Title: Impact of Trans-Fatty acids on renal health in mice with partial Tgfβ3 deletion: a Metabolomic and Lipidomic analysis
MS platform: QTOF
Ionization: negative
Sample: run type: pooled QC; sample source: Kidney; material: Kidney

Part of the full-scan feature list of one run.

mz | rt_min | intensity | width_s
684.615 | 17.66 | 3.5e3 | 10
829.504 | 17.66 | 3.0e3 | 9
838.401 | 17.66 | 2.1e3 | 9
883.625 | 17.66 | 2.1e3 | 75
858.458 | 17.66 | 1.7e3 | 11
521.992 | 17.66 | 1.2e3 | 47
730.570 | 17.68 | 2.0e3 | 22
129.867 | 17.68 | 1.0e3 | 61
86.954 | 17.68 | 1.0e3 | 22
860.624 | 17.69 | 1.1e3 | 55
1051.151 | 17.71 | 3.4e3 | 161
737.592 | 17.73 | 1.2e3 | 19
162.839 | 17.73 | 1.1e3 | 38
797.483 | 17.73 | 1.0e3 | 14
142.897 | 17.73 | 9.5e2 | 49
859.625 | 17.74 | 3.1e3 | 45
786.449 | 17.74 | 2.0e3 | 21
768.534 | 17.74 | 1.4e3 | 18
782.370 | 17.74 | 1.0e3 | 10
780.371 | 17.74 | 9.7e2 | 4
1180.793 | 17.76 | 2.3e3 | 10
772.542 | 17.78 | 2.1e3 | 16
796.477 | 17.78 | 1.6e3 | 20
258.916 | 17.78 | 1.2e3 | 14
753.507 | 17.79 | 1.8e3 | 19
682.579 | 17.79 | 1.5e3 | 13
131.951 | 17.79 | 1.0e3 | 35
680.575 | 17.81 | 2.9e3 | 12
707.594 | 17.81 | 2.9e3 | 12
758.591 | 17.81 | 1.7e3 | 18
846.556 | 17.81 | 1.3e3 | 103
679.506 | 17.81 | 1.2e3 | 9
911.647 | 17.81 | 1.1e3 | 33
250.144 | 17.81 | 1.0e3 | 6
777.511 | 17.83 | 2.1e3 | 14
644.598 | 17.83 | 1.4e3 | 12
773.545 | 17.83 | 1.3e3 | 11
820.479 | 17.84 | 3.6e3 | 14
689.536 | 17.86 | 1.5e3 | 14
743.455 | 17.86 | 1.1e3 | 15
57.951 | 17.88 | 1.1e3 | 61
922.657 | 17.88 | 9.8e2 | 11
225.006 | 17.89 | 1.0e3 | 23
710.630 | 17.91 | 2.6e3 | 12
842.946 | 17.91 | 9.8e2 | 25
806.369 | 17.91 | 9.7e2 | 11
974.617 | 17.93 | 2.1e3 | 19
864.684 | 17.94 | 1.1e3 | 24
821.629 | 17.94 | 1.1e3 | 34
542.967 | 17.96 | 1.1e3 | 16
1035.620 | 17.98 | 1.4e3 | 33
999.571 | 17.98 | 1.2e3 | 26
976.585 | 17.99 | 2.0e3 | 28
754.575 | 17.99 | 1.8e3 | 30
793.614 | 17.99 | 1.7e3 | 52
867.628 | 17.99 | 1.3e3 | 97
842.670 | 17.99 | 1.3e3 | 12
771.637 | 18.01 | 1.6e3 | 27
863.684 | 18.01 | 1.5e3 | 29
1044.572 | 18.01 | 1.1e3 | 25
188.948 | 18.01 | 1.1e3 | 18
884.626 | 18.03 | 1.1e3 | 89
961.615 | 18.03 | 1.1e3 | 22
967.633 | 18.04 | 3.2e3 | 28
977.588 | 18.04 | 2.1e3 | 27
256.935 | 18.04 | 1.0e3 | 18
861.672 | 18.06 | 1.2e3 | 14
962.605 | 18.08 | 1.3e3 | 36
137.899 | 18.09 | 1.2e3 | 151
110.982 | 18.11 | 1.2e3 | 29
1053.148 | 18.13 | 1.9e3 | 172
772.583 | 18.13 | 1.5e3 | 27
1021.194 | 18.14 | 1.1e3 | 77
114.949 | 18.14 | 1.0e3 | 60
1052.149 | 18.18 | 2.9e3 | 180
873.684 | 18.18 | 1.5e3 | 11
740.083 | 18.19 | 9.3e2 | 61
1043.120 | 18.21 | 1.3e3 | 101
129.976 | 18.21 | 1.2e3 | 35
872.682 | 18.23 | 2.3e3 | 13
826.678 | 18.24 | 1.2e3 | 13
225.916 | 18.24 | 1.0e3 | 77
1113.169 | 18.24 | 1.0e3 | 165
776.429 | 18.26 | 1.7e3 | 17
1052.690 | 18.26 | 1.1e3 | 24
1044.118 | 18.26 | 9.8e2 | 108
835.624 | 18.26 | 9.2e2 | 42
1027.126 | 18.28 | 1.1e3 | 152
128.933 | 18.28 | 9.5e2 | 30
777.523 | 18.29 | 1.7e3 | 11
766.400 | 18.29 | 1.4e3 | 13
768.399 | 18.29 | 1.1e3 | 10
818.629 | 18.29 | 1.0e3 | 57
1053.694 | 18.31 | 9.5e2 | 16
201.896 | 18.34 | 1.1e3 | 137
816.415 | 18.36 | 3.1e3 | 13
822.495 | 18.36 | 9.7e2 | 7
826.444 | 18.38 | 3.2e3 | 15
836.472 | 18.38 | 1.9e3 | 16
397.227 | 18.38 | 1.2e3 | 571
782.520 | 18.38 | 1.1e3 | 11
958.621 | 18.38 | 1.1e3 | 24
207.974 | 18.38 | 9.5e2 | 39
698.630 | 18.39 | 1.3e3 | 13
833.511 | 18.39 | 9.9e2 | 12
233.861 | 18.39 | 9.2e2 | 35
198.892 | 18.41 | 9.6e2 | 26
683.594 | 18.43 | 2.8e3 | 10
656.575 | 18.43 | 2.7e3 | 11
620.599 | 18.43 | 1.5e3 | 11
734.591 | 18.43 | 1.3e3 | 12
745.465 | 18.43 | 1.1e3 | 10
755.492 | 18.44 | 3.7e3 | 12
748.542 | 18.44 | 1.5e3 | 12
144.943 | 18.46 | 1.0e3 | 31
1028.124 | 18.48 | 1.2e3 | 179
299.027 | 18.49 | 9.5e2 | 33
1110.174 | 18.51 | 1.6e3 | 166
256.935 | 18.51 | 1.2e3 | 29
834.673 | 18.53 | 3.0e3 | 30
892.087 | 18.54 | 1.0e3 | 126
847.648 | 18.56 | 1.6e3 | 39
150.963 | 18.56 | 1.1e3 | 21
180.917 | 18.56 | 1.0e3 | 67
114.949 | 18.58 | 9.6e2 | 34
818.067 | 18.59 | 1.1e3 | 240
695.959 | 18.59 | 9.2e2 | 21
386.982 | 18.59 | 9.2e2 | 71
444.019 | 18.59 | 9.1e2 | 34
1112.170 | 18.61 | 1.4e3 | 199
1098.192 | 18.61 | 1.1e3 | 146
1003.602 | 18.63 | 2.2e3 | 54
255.942 | 18.63 | 1.1e3 | 16
797.654 | 18.64 | 1.5e3 | 53
682.056 | 18.64 | 1.1e3 | 204
184.878 | 18.64 | 9.6e2 | 8
993.648 | 18.66 | 3.1e3 | 58
988.622 | 18.66 | 1.3e3 | 60
117.931 | 18.66 | 1.0e3 | 138
1061.635 | 18.68 | 1.3e3 | 58
762.585 | 18.68 | 9.5e2 | 9
709.610 | 18.69 | 3.4e3 | 11
860.634 | 18.69 | 1.3e3 | 7
848.651 | 18.69 | 1.3e3 | 64
924.672 | 18.69 | 1.3e3 | 15
771.481 | 18.69 | 1.1e3 | 11
987.630 | 18.69 | 1.1e3 | 56
339.988 | 18.71 | 1.9e3 | 289
757.517 | 18.71 | 1.2e3 | 14
792.415 | 18.73 | 2.1e3 | 14
802.445 | 18.74 | 2.1e3 | 15
994.651 | 18.74 | 1.9e3 | 60
812.473 | 18.74 | 1.1e3 | 15
142.993 | 18.74 | 1.1e3 | 57
920.650 | 18.74 | 1.0e3 | 20
1025.586 | 18.76 | 1.1e3 | 60
250.145 | 18.78 | 9.6e2 | 43
1002.597 | 18.79 | 2.2e3 | 50
225.915 | 18.79 | 9.7e2 | 83
255.941 | 18.81 | 1.0e3 | 37
861.673 | 18.81 | 9.2e2 | 34
429.048 | 18.83 | 1.1e3 | 162
356.030 | 18.84 | 1.5e3 | 240
877.700 | 18.86 | 3.3e3 | 40
1096.198 | 18.86 | 1.2e3 | 196
668.620 | 18.88 | 1.6e3 | 13
460.001 | 18.88 | 1.6e3 | 222
295.992 | 18.88 | 1.2e3 | 143
68.996 | 18.88 | 1.0e3 | 45
329.029 | 18.89 | 1.8e3 | 195
860.636 | 18.89 | 1.7e3 | 11
913.662 | 18.91 | 2.1e3 | 44
878.704 | 18.93 | 1.8e3 | 38
1097.199 | 18.98 | 1.1e3 | 172
646.614 | 18.99 | 2.8e3 | 11
771.481 | 18.99 | 1.7e3 | 10
859.523 | 18.99 | 1.1e3 | 12
762.585 | 19.01 | 1.7e3 | 11
774.556 | 19.03 | 2.7e3 | 11
61.989 | 19.03 | 9.5e2 | 15
760.607 | 19.04 | 2.4e3 | 11
773.478 | 19.06 | 1.3e3 | 10
1102.142 | 19.08 | 1.8e3 | 170
756.591 | 19.08 | 1.0e3 | 25
299.027 | 19.08 | 1.0e3 | 74
1114.146 | 19.13 | 1.9e3 | 152
110.978 | 19.13 | 1.3e3 | 9
779.542 | 19.14 | 2.2e3 | 11
769.506 | 19.14 | 1.4e3 | 13
765.623 | 19.18 | 1.2e3 | 20
180.917 | 19.18 | 1.1e3 | 26
144.943 | 19.19 | 1.0e3 | 11
374.955 | 19.21 | 2.3e3 | 209
608.037 | 19.21 | 1.2e3 | 381
138.907 | 19.21 | 9.2e2 | 77
598.007 | 19.23 | 1.1e3 | 207
152.979 | 19.23 | 9.2e2 | 33
160.976 | 19.24 | 1.1e3 | 13
294.993 | 19.28 | 3.7e3 | 297
282.009 | 19.28 | 1.0e3 | 72
1115.144 | 19.29 | 1.7e3 | 159
1100.146 | 19.29 | 1.6e3 | 158
381.232 | 19.29 | 9.4e2 | 140
448.976 | 19.31 | 1.1e3 | 194
746.045 | 19.31 | 1.1e3 | 188
1088.158 | 19.31 | 9.3e2 | 100
299.935 | 19.33 | 3.0e3 | 244
61.989 | 19.33 | 1.1e3 | 10
521.992 | 19.34 | 1.9e3 | 248
449.971 | 19.34 | 1.4e3 | 279
533.021 | 19.36 | 1.8e3 | 277
860.635 | 19.36 | 1.1e3 | 23
311.961 | 19.36 | 1.0e3 | 133
447.975 | 19.38 | 2.8e3 | 249
1103.141 | 19.38 | 1.5e3 | 130
672.026 | 19.38 | 1.1e3 | 183
110.978 | 19.38 | 9.2e2 | 9
328.956 | 19.39 | 2.7e3 | 250
596.008 | 19.39 | 1.6e3 | 276
181.926 | 19.39 | 1.4e3 | 232
166.866 | 19.39 | 1.3e3 | 337
376.949 | 19.39 | 1.1e3 | 30
666.065 | 19.41 | 9.6e2 | 168
255.010 | 19.43 | 1.7e3 | 119
180.917 | 19.43 | 1.0e3 | 7
872.695 | 19.43 | 9.6e2 | 25
1101.145 | 19.44 | 1.4e3 | 148
514.892 | 19.44 | 9.7e2 | 61
670.029 | 19.46 | 1.5e3 | 250
202.929 | 19.46 | 1.1e3 | 70
806.066 | 19.46 | 9.2e2 | 31
459.003 | 19.48 | 2.4e3 | 236
254.936 | 19.49 | 3.4e3 | 253
871.690 | 19.49 | 1.2e3 | 40
123.878 | 19.49 | 9.3e2 | 70
363.928 | 19.51 | 1.1e3 | 97
952.107 | 19.51 | 1.0e3 | 193
522.991 | 19.51 | 9.7e2 | 162
1124.169 | 19.56 | 2.5e3 | 167
1126.168 | 19.61 | 2.1e3 | 182
804.461 | 19.63 | 2.6e3 | 12
794.432 | 19.63 | 2.1e3 | 13
385.981 | 19.64 | 3.3e3 | 261
995.664 | 19.64 | 2.7e3 | 49
862.699 | 19.64 | 2.6e3 | 40
849.663 | 19.64 | 1.2e3 | 45
241.057 | 19.64 | 1.1e3 | 24
1006.621 | 19.64 | 1.1e3 | 34
790.481 | 19.64 | 9.9e2 | 7
814.490 | 19.66 | 1.3e3 | 10
799.670 | 19.68 | 1.2e3 | 47
1027.602 | 19.68 | 1.1e3 | 41
233.861 | 19.68 | 9.6e2 | 77
1063.650 | 19.69 | 1.3e3 | 49
1128.165 | 19.69 | 1.2e3 | 173
990.637 | 19.69 | 1.2e3 | 64
706.635 | 19.71 | 1.3e3 | 11
294.182 | 19.73 | 1.1e3 | 38
918.669 | 19.74 | 2.7e3 | 20
1127.167 | 19.74 | 1.6e3 | 178
1117.140 | 19.74 | 1.4e3 | 186
180.916 | 19.74 | 1.3e3 | 31
295.992 | 19.74 | 1.2e3 | 58
1125.170 | 19.76 | 2.4e3 | 183
1004.613 | 19.76 | 2.0e3 | 47
779.569 | 19.79 | 1.3e3 | 16
764.597 | 19.79 | 1.3e3 | 13
648.629 | 19.81 | 2.2e3 | 9
776.572 | 19.81 | 2.0e3 | 10
762.622 | 19.81 | 1.7e3 | 10
919.673 | 19.81 | 1.6e3 | 18
773.495 | 19.81 | 1.4e3 | 11
861.540 | 19.81 | 1.4e3 | 10
791.557 | 19.81 | 1.1e3 | 10
376.951 | 19.84 | 1.3e3 | 25
775.492 | 19.86 | 1.0e3 | 8
96.939 | 19.89 | 1.2e3 | 58
1118.137 | 19.89 | 1.1e3 | 164
188.947 | 19.91 | 1.1e3 | 22
1174.165 | 19.99 | 1.3e3 | 180
888.119 | 20.03 | 9.5e2 | 147
301.932 | 20.04 | 1.3e3 | 227
1185.193 | 20.04 | 1.2e3 | 173
413.001 | 20.08 | 1.2e3 | 197
523.989 | 20.09 | 1.1e3 | 162
375.951 | 20.18 | 3.4e3 | 270
370.003 | 20.19 | 2.0e3 | 282
697.655 | 20.19 | 1.1e3 | 12
150.009 | 20.19 | 1.1e3 | 8
295.991 | 20.21 | 1.2e3 | 29
191.930 | 20.21 | 1.1e3 | 12
534.019 | 20.23 | 1.2e3 | 271
328.981 | 20.23 | 1.2e3 | 14
310.964 | 20.24 | 1.7e3 | 406
376.946 | 20.24 | 1.2e3 | 24
793.656 | 20.26 | 9.2e2 | 11
170.987 | 20.28 | 9.2e2 | 24
175.964 | 20.29 | 1.1e3 | 7
188.947 | 20.33 | 1.0e3 | 14
296.989 | 20.33 | 9.3e2 | 10
1186.188 | 20.34 | 1.3e3 | 157
180.917 | 20.34 | 1.2e3 | 7
1178.154 | 20.36 | 1.1e3 | 140
740.676 | 20.38 | 1.4e3 | 20
1166.133 | 20.38 | 9.8e2 | 64
110.979 | 20.41 | 1.1e3 | 36
324.887 | 20.41 | 9.5e2 | 7
1176.161 | 20.43 | 1.6e3 | 144
708.651 | 20.43 | 1.2e3 | 12
123.878 | 20.44 | 1.1e3 | 39
118.979 | 20.44 | 1.0e3 | 20
1199.189 | 20.48 | 1.7e3 | 163
129.867 | 20.48 | 1.3e3 | 236
180.918 | 20.49 | 1.0e3 | 11
1175.164 | 20.51 | 1.5e3 | 178
878.088 | 20.51 | 1.1e3 | 165
1190.160 | 20.53 | 1.6e3 | 149
376.950 | 20.53 | 1.1e3 | 54
814.100 | 20.53 | 9.3e2 | 156
188.933 | 20.54 | 1.2e3 | 20
296.991 | 20.56 | 1.1e3 | 28
624.802 | 20.56 | 9.6e2 | 12
744.048 | 20.58 | 1.2e3 | 259
255.941 | 20.58 | 1.0e3 | 100
291.883 | 20.59 | 1.1e3 | 12
1170.216 | 20.59 | 9.8e2 | 151
236.928 | 20.61 | 9.7e2 | 14
1177.159 | 20.63 | 1.3e3 | 166
1189.164 | 20.64 | 1.4e3 | 153
350.860 | 20.64 | 9.2e2 | 24
1184.191 | 20.66 | 1.4e3 | 145
149.908 | 20.66 | 1.1e3 | 14
267.934 | 20.66 | 1.0e3 | 23
311.961 | 20.66 | 9.9e2 | 36
398.882 | 20.66 | 9.4e2 | 25
233.861 | 20.68 | 1.0e3 | 68
110.977 | 20.69 | 1.4e3 | 10
188.942 | 20.71 | 1.4e3 | 10
236.947 | 20.71 | 1.2e3 | 45
117.934 | 20.71 | 1.0e3 | 113
225.897 | 20.71 | 9.1e2 | 25
388.873 | 20.73 | 1.0e3 | 66
213.915 | 20.73 | 1.0e3 | 98
1187.186 | 20.73 | 9.3e2 | 104
1191.159 | 20.74 | 1.2e3 | 162
236.929 | 20.76 | 9.2e2 | 9
139.891 | 20.78 | 1.1e3 | 24
92.903 | 20.78 | 1.0e3 | 14
1198.188 | 20.81 | 1.7e3 | 170
86.977 | 20.81 | 1.1e3 | 37
172.990 | 20.81 | 1.1e3 | 30
239.904 | 20.82 | 1.2e3 | 40
178.950 | 20.82 | 1.1e3 | 79
1171.216 | 20.82 | 1.1e3 | 128
147.964 | 20.84 | 2.1e3 | 296
588.897 | 20.84 | 9.4e2 | 13
219.967 | 20.86 | 1.8e3 | 215
722.667 | 20.89 | 1.4e3 | 18
1094.928 | 20.89 | 1.1e3 | 205
188.946 | 20.91 | 1.3e3 | 11
250.144 | 20.92 | 9.5e2 | 51
202.935 | 20.94 | 1.3e3 | 25
1201.186 | 20.96 | 1.3e3 | 165
116.986 | 20.97 | 1.0e3 | 14
97.946 | 20.97 | 9.6e2 | 44
398.885 | 20.97 | 9.3e2 | 17
1188.166 | 21.01 | 1.4e3 | 167
740.082 | 21.01 | 9.5e2 | 110
474.843 | 21.01 | 9.3e2 | 15
70.999 | 21.04 | 1.2e3 | 96
222.949 | 21.04 | 1.1e3 | 45
123.878 | 21.04 | 9.8e2 | 15
297.901 | 21.06 | 1.1e3 | 83
1200.187 | 21.07 | 1.8e3 | 152
327.183 | 21.09 | 1.0e3 | 12
239.905 | 21.09 | 9.7e2 | 20
172.866 | 21.12 | 1.1e3 | 136
233.946 | 21.12 | 1.1e3 | 16
233.930 | 21.12 | 9.5e2 | 8
180.915 | 21.14 | 1.4e3 | 40
336.870 | 21.14 | 1.1e3 | 41
236.927 | 21.14 | 9.4e2 | 15
1202.184 | 21.16 | 9.4e2 | 138
324.886 | 21.17 | 1.2e3 | 27
151.894 | 21.17 | 9.9e2 | 58
208.984 | 21.17 | 9.7e2 | 43
293.987 | 21.19 | 2.2e3 | 320
96.939 | 21.19 | 1.2e3 | 148
1249.182 | 21.19 | 1.1e3 | 123
207.921 | 21.19 | 1.1e3 | 32
804.069 | 21.19 | 9.9e2 | 188
110.978 | 21.21 | 1.5e3 | 59
305.861 | 21.21 | 1.0e3 | 30
1192.157 | 21.21 | 1.0e3 | 131
182.897 | 21.22 | 1.2e3 | 204
219.950 | 21.22 | 1.1e3 | 12
1262.188 | 21.24 | 1.0e3 | 139
233.942 | 21.24 | 9.9e2 | 10
1250.179 | 21.26 | 1.4e3 | 125
1260.208 | 21.26 | 1.1e3 | 117
